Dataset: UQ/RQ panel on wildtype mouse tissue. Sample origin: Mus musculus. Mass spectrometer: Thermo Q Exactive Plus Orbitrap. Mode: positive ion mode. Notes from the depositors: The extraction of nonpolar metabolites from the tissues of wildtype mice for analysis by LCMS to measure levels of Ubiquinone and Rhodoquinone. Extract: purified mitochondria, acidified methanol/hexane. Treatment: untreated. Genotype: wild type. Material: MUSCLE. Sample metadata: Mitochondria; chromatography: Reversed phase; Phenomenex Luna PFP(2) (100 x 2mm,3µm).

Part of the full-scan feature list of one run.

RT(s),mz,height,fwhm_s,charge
275,675.600,1.6e4,4,-
276,656.521,4.5e4,4,-
276,747.568,3.9e4,7,-
277,843.575,3.7e4,2,-
277,630.578,3.6e4,4,-
277,726.594,2.9e4,3,-
277,718.410,2.3e4,6,-
277,973.744,1.7e4,3,-
277,816.622,4.4e4,4,-
277,678.605,3.9e4,4,-
277,668.613,3.8e4,5,-
277,631.573,3.3e4,3,-
277,898.747,2.9e4,5,-
277,848.732,2.8e4,3,-
277,667.634,1.6e4,4,-
277,705.629,1.4e4,3,-
278,798.679,4.2e4,4,-
278,781.663,3.5e4,10,-
278,615.488,3.4e4,4,-
278,748.543,3.3e4,9,-
278,891.724,3.2e4,5,-
278,745.607,2.6e4,3,-
278,769.628,2.5e4,2,-
278,717.537,2.5e4,5,-
278,932.738,2.4e4,4,-
278,639.581,2.2e4,4,-
278,901.706,1.9e4,5,-
279,805.576,3.2e4,4,-
279,835.562,4.5e4,4,-
279,880.758,4.5e4,8,-
279,926.784,4.1e4,5,-
279,655.379,1.9e4,6,-
279,749.527,1.9e4,3,-
280,927.267,4.6e4,2,-
280,746.653,3.8e4,4,-
280,804.692,3.0e4,5,-
280,643.370,2.5e4,7,-
281,857.331,3.8e4,8,-
283,832.541,4.2e4,8,-
284,849.597,3.2e4,5,-
285,662.439,4.6e4,2,-
285,734.524,3.9e4,4,-
285,735.533,3.9e4,4,-
285,641.471,2.7e4,4,-
285,767.529,2.6e4,10,-
286,783.661,4.5e4,4,-
286,760.205,4.0e4,3,-
286,818.701,3.4e4,6,-
286,758.652,4.4e4,4,-
286,845.630,4.2e4,4,1
286,926.760,4.2e4,6,-
286,636.595,3.9e4,2,-
286,867.710,3.9e4,7,-
286,952.759,3.1e4,5,-
286,605.523,2.7e4,5,-
287,692.645,4.6e4,4,-
287,716.637,4.3e4,4,1
287,918.740,4.3e4,4,-
287,778.705,3.4e4,6,-
287,901.724,3.3e4,6,-
287,659.602,3.3e4,4,-
287,701.524,3.2e4,2,-
287,948.763,3.1e4,4,-
287,953.760,3.1e4,4,-
287,930.744,2.8e4,7,-
287,825.681,2.5e4,7,-
287,964.783,2.3e4,6,-
287,779.681,2.0e4,6,-
287,836.720,4.4e4,3,-
287,909.701,4.4e4,7,-
287,898.750,4.3e4,9,-
287,857.687,3.8e4,20,-
287,957.724,3.8e4,5,1
287,720.658,3.8e4,5,-
287,924.757,3.7e4,7,-
287,928.753,3.7e4,7,-
287,946.748,3.6e4,7,-
287,929.753,3.6e4,7,-
287,904.738,3.4e4,9,-
287,742.627,3.3e4,4,-
287,741.634,3.3e4,7,-
287,671.540,3.2e4,4,-
287,724.639,3.1e4,7,-
287,682.603,3.0e4,4,-
287,878.746,2.9e4,7,-
287,856.681,2.8e4,3,-
287,973.743,2.6e4,4,-
287,956.759,2.6e4,7,-
287,969.747,2.6e4,4,-
287,752.658,2.4e4,5,-
287,696.636,2.3e4,3,-
287,972.750,2.2e4,7,-
287,767.669,2.1e4,4,-
287,965.710,2.1e4,5,-
287,725.618,2.1e4,4,-
287,665.641,1.9e4,7,-
287,879.590,1.9e4,4,-
287,667.629,1.8e4,5,-
287,753.645,1.8e4,6,-
287,983.752,1.7e4,3,-
